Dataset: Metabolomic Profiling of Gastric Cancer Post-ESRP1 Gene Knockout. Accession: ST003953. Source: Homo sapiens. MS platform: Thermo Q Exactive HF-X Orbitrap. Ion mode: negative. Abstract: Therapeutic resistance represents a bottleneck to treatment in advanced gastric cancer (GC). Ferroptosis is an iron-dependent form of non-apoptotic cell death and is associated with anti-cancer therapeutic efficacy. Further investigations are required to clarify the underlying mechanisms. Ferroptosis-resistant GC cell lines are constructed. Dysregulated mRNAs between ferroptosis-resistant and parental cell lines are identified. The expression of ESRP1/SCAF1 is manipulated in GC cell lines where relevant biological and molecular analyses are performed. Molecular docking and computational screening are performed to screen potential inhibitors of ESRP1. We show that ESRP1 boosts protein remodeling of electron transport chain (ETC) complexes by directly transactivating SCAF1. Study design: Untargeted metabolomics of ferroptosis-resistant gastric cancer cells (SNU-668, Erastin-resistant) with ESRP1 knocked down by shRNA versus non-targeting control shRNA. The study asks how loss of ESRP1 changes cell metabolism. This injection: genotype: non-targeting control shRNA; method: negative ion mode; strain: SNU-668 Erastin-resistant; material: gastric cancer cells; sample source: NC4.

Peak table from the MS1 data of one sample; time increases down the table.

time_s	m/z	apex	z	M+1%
443	394.691	3.0e6	-	-
443	130.916	3.0e6	-	-
443	423.687	2.9e6	-	-
443	388.719	2.9e6	-	-
443	294.796	2.8e6	-	-
443	407.718	2.7e6	-	-
443	204.848	2.5e6	-	-
443	438.706	2.5e6	-	-
443	157.944	2.3e6	-	-
443	405.721	2.3e6	-	-
443	397.689	2.2e6	-	-
443	429.678	2.1e6	-	-
443	286.765	1.9e6	-	-
443	490.611	1.8e6	-	-
443	491.611	1.7e6	-	-
443	420.688	1.7e6	-	-
443	328.720	1.6e6	-	-
443	140.948	1.6e6	-	-
443	404.693	1.6e6	-	-
443	396.750	1.6e6	-	-
443	280.773	1.5e6	-	-
443	423.707	1.5e6	-	-
443	303.096	1.4e6	-	-
443	233.865	1.3e6	-	-
443	392.713	1.2e6	-	-
443	203.855	1.2e6	-	-
443	510.668	1.0e6	-	-
444	398.685	3.8e6	-	-
444	331.761	3.4e6	-	-
444	208.843	2.7e6	-	-
444	418.649	2.3e6	-	-
444	386.722	2.2e6	-	-
444	502.637	2.1e6	-	-
444	492.608	2.0e6	-	-
444	390.716	1.9e6	-	-
444	433.715	1.9e6	-	-
444	430.675	1.8e6	-	-
444	278.790	1.8e6	-	-
444	326.791	1.7e6	-	-
444	236.905	1.4e6	-	-
444	296.793	1.3e6	-	-
444	494.605	1.2e6	-	-
444	353.785	1.1e6	-	-
444	359.776	1.1e6	-	-
444	341.810	1.0e6	-	-
444	402.680	1.0e6	-	-
444	161.902	3.5e6	-	-
444	309.801	3.3e6	-	-
444	337.816	3.0e6	-	-
444	342.786	3.0e6	-	-
444	184.934	2.9e6	-	-
444	130.862	2.7e6	-	-
444	430.717	2.0e6	-	-
444	140.887	1.4e6	-	-
444	466.659	1.3e6	-	-
444	493.609	1.3e6	-	-
444	464.662	1.3e6	-	-
444	392.694	1.2e6	-	-
444	156.908	1.2e6	-	-
444	504.635	1.1e6	-	-
444	488.614	1.1e6	-	-
445	440.746	3.4e6	-	-
445	336.795	3.3e6	-	-
445	339.793	3.1e6	-	-
445	315.792	2.0e6	-	-
445	441.747	1.9e6	-	-
445	157.869	1.3e6	-	-
445	318.829	3.2e6	-	-
445	352.815	3.0e6	-	-
445	347.825	2.5e6	-	-
445	558.721	2.4e6	-	-
445	457.768	2.2e6	-	-
445	375.840	1.4e6	-	-
445	548.692	1.2e6	-	-
445	557.724	1.1e6	-	-
445	330.855	2.5e6	1	31
445	574.784	2.2e6	-	-
445	569.751	2.0e6	-	-
445	298.907	2.0e6	-	-
445	567.753	1.6e6	-	-
445	385.869	1.5e6	-	-
445	680.734	1.4e6	-	-
445	672.702	1.3e6	-	-
445	564.755	1.2e6	-	-
445	489.820	1.1e6	-	-
445	571.748	1.1e6	-	-
445	99.925	9.9e5	-	-
445	139.941	9.9e5	-	-
445	121.949	7.8e5	-	-
445	303.093	6.2e5	-	-
446	587.811	3.5e6	-	-
446	584.813	3.1e6	-	-
446	452.866	3.1e6	1	48
446	137.944	2.5e6	-	-
446	393.900	2.3e6	1	36
446	106.956	2.1e6	-	-
446	251.925	2.1e6	-	-
446	580.776	1.9e6	1	54
446	228.900	1.9e6	-	-
446	362.844	1.8e6	-	-
446	338.886	1.5e6	-	-
446	575.785	1.4e6	-	-
446	322.886	1.3e6	-	-
446	577.876	9.1e5	-	-
446	613.830	8.7e5	-	-
446	690.762	7.7e5	-	-
446	497.852	7.7e5	-	-
446	591.806	7.6e5	-	-
446	692.761	7.4e5	-	-
446	550.784	7.3e5	-	-
446	105.960	7.3e5	-	-
446	246.796	6.8e5	-	-
446	501.847	6.0e5	-	-
446	560.814	5.9e5	-	-
446	150.912	4.6e5	-	-
446	283.914	3.8e6	-	-
446	481.862	3.7e6	-	-
446	596.839	3.6e6	1	51
446	491.891	3.6e6	-	-
446	380.904	3.5e6	-	-
446	163.001	3.5e6	-	-
446	500.919	3.4e6	-	-
446	462.895	3.1e6	-	-
446	173.030	3.1e6	-	-
446	114.988	3.1e6	-	-
446	502.917	2.6e6	-	-
446	464.892	2.6e6	1	37
446	594.842	2.2e6	-	-
446	372.873	2.1e6	-	-
446	595.842	2.1e6	-	-
446	585.813	2.1e6	-	-
446	486.854	1.8e6	-	-
446	455.865	1.7e6	-	-
446	463.896	1.7e6	-	-
446	568.844	1.7e6	1	56
446	340.883	1.6e6	-	-
446	164.998	1.6e6	-	-
446	330.917	1.5e6	-	-
446	606.869	1.5e6	-	-
446	576.875	1.4e6	-	-
446	135.006	1.3e6	-	-
446	456.861	1.3e6	1	39
446	472.924	1.3e6	-	-
446	253.922	1.3e6	-	-
446	92.959	1.2e6	-	-
446	558.815	1.1e6	-	-
446	442.838	1.0e6	-	-
446	179.991	1.0e6	-	-
446	444.897	9.2e5	-	-
446	605.871	9.0e5	-	-
446	340.946	8.8e5	-	-
446	702.789	8.3e5	-	-
446	499.849	7.0e5	-	-
446	445.836	6.9e5	-	-
447	471.833	3.4e6	-	-
447	320.888	1.4e6	-	-
447	145.035	1.2e6	-	-
447	155.978	1.2e6	-	-
447	350.913	9.2e5	-	-
447	128.959	8.8e5	-	-
447	672.796	6.4e5	-	-
447	434.869	5.5e5	-	-
447	216.937	3.0e6	-	-
447	226.966	1.8e6	-	-
447	250.861	1.5e6	-	-
447	152.950	5.6e5	-	-
447	150.981	5.1e5	-	-
447	500.850	4.3e5	-	-
448	165.836	2.3e6	-	-
448	268.791	2.1e6	-	-
448	167.834	9.0e5	-	-
448	278.819	8.9e5	-	-
448	314.854	6.3e5	-	-
448	530.790	6.3e5	-	-
448	276.822	5.7e5	-	-
448	254.828	4.8e5	-	-
448	191.858	1.8e6	-	-
448	189.861	1.5e6	-	-
448	270.787	1.5e6	-	-
448	176.825	9.7e5	-	-
448	148.983	9.6e5	-	-
448	244.801	8.4e5	-	-
448	324.820	7.9e5	-	-
448	193.854	7.5e5	-	-
448	242.943	7.4e5	-	-
448	124.894	5.0e5	-	-
448	306.822	4.5e5	-	-
448	246.939	4.0e5	-	-
449	444.740	2.6e6	1	41
449	442.743	2.5e6	-	-
449	308.800	2.4e6	-	-
449	266.794	1.1e6	-	-
449	336.795	1.0e6	-	-
449	440.746	9.1e5	-	-
449	218.871	7.9e5	-	-
449	319.830	7.7e5	-	-
449	323.824	7.3e5	-	-
449	204.791	7.2e5	-	-
449	299.772	7.2e5	-	-
449	90.986	6.7e5	-	-
449	278.907	6.5e5	-	-
449	326.766	6.1e5	-	-
449	272.784	4.8e5	-	-
449	398.748	4.7e5	-	-
449	320.799	4.3e5	-	-
449	174.828	3.1e6	-	-
449	328.763	1.5e6	-	-
449	160.803	1.2e6	-	-
449	258.762	8.9e5	-	-
449	264.858	7.9e5	-	-
449	316.789	7.1e5	-	-
449	260.758	6.9e5	-	-
449	242.800	6.8e5	-	-
449	386.722	6.4e5	-	-
449	315.792	6.3e5	-	-
449	222.882	6.0e5	-	-
449	441.747	5.8e5	-	-
449	374.827	5.8e5	-	-
449	396.751	5.2e5	-	-
449	183.926	4.7e5	-	-
449	125.912	4.3e5	-	-
450	206.908	2.6e6	-	-
450	304.763	2.4e6	-	-
450	330.760	1.2e6	-	-
450	332.758	9.7e5	-	-
450	310.770	7.8e5	-	-
450	270.876	7.5e5	-	-
450	118.930	7.0e5	-	-
450	244.938	6.2e5	-	-
450	156.907	5.2e5	-	-
450	404.720	5.2e5	-	-
450	301.769	1.7e6	-	-
450	268.879	1.2e6	-	-
450	337.816	1.0e6	-	-
450	388.719	8.8e5	-	-
450	308.773	8.4e5	-	-
450	364.798	7.7e5	-	-
450	155.946	7.5e5	-	-
450	91.018	7.0e5	-	-
450	252.831	6.9e5	-	-
450	157.944	6.7e5	-	-
450	329.764	6.2e5	-	-
450	362.801	5.7e5	-	-
450	426.680	5.1e5	-	-
450	414.654	4.6e5	-	-
451	292.799	1.8e6	-	-
451	294.796	1.5e6	-	-
451	248.821	1.2e6	-	-
451	378.690	1.0e6	1	41
451	138.890	9.3e5	-	-
451	345.753	8.3e5	-	-
451	317.738	8.3e5	-	-
451	298.744	7.1e5	-	-
451	140.887	7.1e5	-	-
451	206.845	6.7e5	-	-
451	404.693	5.9e5	-	-
451	262.844	5.5e5	-	-
451	204.848	5.4e5	-	-
451	331.761	5.4e5	-	-
451	406.717	5.1e5	-	-
451	221.081	4.8e5	-	-
451	138.913	4.2e5	-	-
451	414.722	3.5e5	-	-
451	212.853	3.3e5	-	-
451	398.685	3.3e5	-	-
451	208.905	2.2e6	-	-
451	316.737	2.0e6	-	-
451	319.735	2.0e6	-	-
451	298.771	1.9e6	-	-
451	284.768	1.5e6	-	-
451	303.766	1.4e6	-	-
451	253.828	1.4e6	-	-
451	250.818	1.2e6	-	-
451	306.760	1.1e6	-	-
451	210.902	8.5e5	-	-
451	302.739	6.7e5	-	-
451	390.716	6.1e5	-	-
451	250.834	5.4e5	-	-
451	157.870	5.1e5	-	-
451	382.684	5.0e5	-	-
451	349.748	4.3e5	-	-
451	354.769	4.3e5	-	-
451	406.690	4.2e5	-	-
451	422.686	4.1e5	-	-
451	148.952	4.1e5	-	-
451	256.835	4.1e5	-	-
451	143.918	3.4e5	-	-
452	154.898	2.5e6	-	-
452	324.726	1.9e6	1	30
452	239.835	1.6e6	-	-
452	286.881	1.2e6	-	-
452	260.847	1.1e6	-	-
452	265.854	1.0e6	-	-
452	290.802	9.6e5	-	-
452	206.789	8.1e5	-	-
452	198.876	8.1e5	-	-
452	136.862	7.8e5	-	-
452	196.879	7.0e5	-	-
452	296.793	6.7e5	-	-
452	242.786	5.6e5	-	-
452	208.786	5.3e5	-	-
452	339.813	4.8e5	-	-
452	416.652	4.8e5	-	-
452	296.747	4.5e5	-	-
452	474.610	4.1e5	-	-
452	343.756	3.7e5	-	-
452	132.914	3.6e5	-	-
452	258.850	1.0e6	-	-
452	347.751	7.6e5	-	-
452	155.875	7.3e5	-	-
452	130.861	6.9e5	-	-
452	329.784	6.1e5	-	-
452	306.776	3.6e5	-	-
452	121.949	3.0e5	-	-
453	110.898	2.3e6	-	-
453	251.831	2.3e6	-	-
453	282.770	1.7e6	1	27
453	380.687	7.2e5	-	-
453	376.693	7.0e5	-	-
453	280.773	6.4e5	-	-
453	207.909	4.3e5	-	-
453	142.949	3.8e5	-	-
453	108.901	3.0e6	-	-
453	156.895	1.5e6	-	-
453	249.834	1.3e6	-	-
453	176.886	9.4e5	-	-
453	300.742	8.0e5	-	-
453	138.952	7.5e5	-	-
453	160.881	7.4e5	-	-
453	162.878	7.3e5	-	-
453	130.917	6.4e5	-	-
453	184.934	6.1e5	-	-
453	139.006	5.1e5	-	-
453	336.709	4.2e5	-	-
453	157.872	3.6e5	-	-
453	285.768	3.3e5	-	-
453	181.917	3.2e5	-	-
454	210.949	3.4e6	1	17
454	136.891	2.8e6	-	-
454	186.924	2.7e6	-	-
454	288.879	9.0e5	-	-
454	178.883	8.9e5	-	-
454	256.902	5.5e5	-	-
454	150.886	5.1e5	-	-
454	135.920	4.1e5	-	-
454	186.914	3.8e5	-	-
454	137.891	3.1e5	-	-
454	132.867	2.2e6	-	-
454	146.866	1.4e6	-	-
454	151.873	1.1e6	-	-
454	252.815	8.7e5	-	-
454	240.789	7.2e5	-	-
454	158.919	4.3e5	-	-
454	274.833	3.6e5	-	-
454	214.850	3.6e5	-	-
455	286.765	9.5e5	-	-
455	278.850	4.7e5	-	-
455	157.945	3.5e5	-	-
455	142.050	3.2e5	-	-
455	134.864	1.4e6	-	-
455	128.865	6.3e5	-	-
455	186.931	3.8e5	-	-
455	371.877	3.2e5	-	-
456	144.869	1.6e6	-	-
456	175.839	6.4e5	-	-
456	148.863	5.4e5	-	-
456	254.839	4.1e5	-	-
456	176.836	1.3e6	-	-
456	219.891	4.6e5	-	-
456	171.888	4.1e5	-	-
456	334.712	3.7e5	-	-
457	154.868	2.1e6	-	-
457	197.818	6.6e5	-	-
457	326.766	3.9e5	-	-
457	211.946	3.7e6	-	-
457	173.842	7.9e5	-	-
457	152.871	5.8e5	-	-
457	182.974	4.7e5	-	-
457	195.821	4.1e5	-	-
457	171.831	4.7e5	-	-
457	132.899	4.4e5	-	-
457	128.865	3.7e5	-	-
458	169.833	1.1e6	-	-
458	195.758	8.1e5	-	-
458	199.751	5.2e5	-	-
458	195.800	3.9e5	-	-
458	212.848	3.8e5	-	-
458	188.847	3.7e5	-	-
458	246.806	3.7e5	-	-
458	156.865	1.4e6	-	-
458	195.859	8.3e5	-	-
458	182.946	5.4e5	-	-
458	315.792	3.4e5	-	-
459	197.860	1.2e6	-	-
459	199.815	3.4e5	-	-
459	155.914	2.9e5	-	-
459	90.987	7.8e5	-	-
459	379.908	3.6e5	-	-
460	195.800	5.2e5	-	-
460	454.864	2.9e5	-	-
